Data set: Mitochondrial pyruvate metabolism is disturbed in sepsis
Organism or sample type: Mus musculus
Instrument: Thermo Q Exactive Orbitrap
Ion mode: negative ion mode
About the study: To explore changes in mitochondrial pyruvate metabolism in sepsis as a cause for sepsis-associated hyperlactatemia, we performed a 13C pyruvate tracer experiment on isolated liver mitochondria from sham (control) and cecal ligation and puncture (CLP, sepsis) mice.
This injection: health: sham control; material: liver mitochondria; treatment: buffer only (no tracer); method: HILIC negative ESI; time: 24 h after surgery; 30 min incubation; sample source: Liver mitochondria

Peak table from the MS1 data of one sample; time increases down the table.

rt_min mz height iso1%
31.62 655.420 4.4e5 37
31.63 379.339 1.4e6 -
31.63 283.237 6.7e5 -
31.64 331.253 6.2e5 -
31.64 354.310 4.7e5 -
31.66 578.346 4.0e6 -
31.66 437.289 8.0e5 -
31.66 461.289 5.0e5 -
31.67 455.384 6.3e6 29
31.67 582.377 2.4e6 -
31.67 481.400 1.0e6 -
31.67 578.490 5.1e5 -
31.68 413.289 2.3e6 31
31.68 311.294 1.8e6 -
31.69 257.238 1.7e6 -
31.69 459.378 9.7e5 -
31.69 238.217 4.6e5 -
31.70 414.332 7.4e5 -
31.71 695.310 2.7e6 38
31.71 583.380 7.8e5 -
31.71 431.340 5.6e5 -
31.71 312.297 4.7e5 -
31.73 256.226 5.4e5 -
31.75 653.514 5.1e5 49
31.76 797.521 9.7e5 -
31.76 822.523 6.3e5 -
31.77 255.224 7.9e6 17
31.77 255.220 1.7e6 -
31.77 365.234 1.2e6 -
31.77 256.227 1.2e6 -
31.77 609.509 6.6e5 -
31.77 585.488 6.2e5 -
31.77 212.069 5.6e5 -
31.77 365.223 5.2e5 -
31.78 255.240 3.8e6 -
31.78 634.577 2.3e6 43
31.78 255.222 2.3e6 -
31.78 481.329 1.5e6 -
31.78 414.357 1.5e6 26
31.78 651.603 1.0e6 52
31.78 891.526 7.2e5 -
31.78 673.393 7.1e5 -
31.78 774.524 5.5e5 -
31.79 355.294 3.8e6 26
31.79 315.252 2.9e6 -
31.79 301.236 2.1e6 -
31.79 739.509 2.0e6 -
31.79 562.492 1.5e6 23
31.79 288.229 8.2e5 -
31.79 389.244 7.8e5 -
31.79 653.582 7.8e5 48
31.79 774.562 6.2e5 48
31.79 383.254 4.4e5 -
31.80 601.522 2.2e6 46
31.80 341.223 1.1e6 -
31.80 1010.771 9.2e5 61
31.80 212.069 5.8e5 -
31.80 351.218 4.8e5 -
31.80 665.582 4.6e5 -
31.80 587.507 4.2e6 42
31.80 337.234 1.1e6 -
31.80 433.319 8.9e5 -
31.80 291.208 8.9e5 -
31.80 637.522 7.7e5 -
31.80 258.239 7.5e5 -
31.80 530.372 4.4e5 -
31.81 701.592 1.6e6 51
31.81 305.239 6.8e5 -
31.81 212.070 6.1e5 -
31.81 435.315 4.6e5 -
31.82 795.515 6.1e6 -
31.82 561.488 3.6e6 -
31.82 113.024 1.7e6 -
31.82 302.240 5.0e5 -
31.83 445.319 6.9e5 -
31.83 316.255 5.6e5 -
31.83 504.392 4.7e5 -
31.84 255.239 4.4e6 -
31.84 255.275 7.9e5 -
31.84 255.190 6.7e5 -
31.84 1034.771 5.9e5 -
31.84 611.536 5.4e5 -
31.84 611.503 4.8e5 -
31.85 110.976 1.5e6 -
31.85 255.242 1.3e6 -
31.85 255.245 8.3e5 -
31.85 786.505 6.1e5 -
31.85 85.727 5.7e5 -
31.86 99.009 8.8e5 -
31.86 98.939 8.7e5 -
31.86 327.288 8.4e5 -
31.86 778.593 5.4e5 -
31.87 773.522 3.0e6 -
31.87 796.519 2.9e6 -
31.87 255.250 5.8e5 -
31.87 589.513 4.3e5 -
31.88 255.214 5.8e5 -
31.88 255.126 5.7e5 -
31.89 214.081 5.3e5 -
31.89 651.538 4.9e5 -
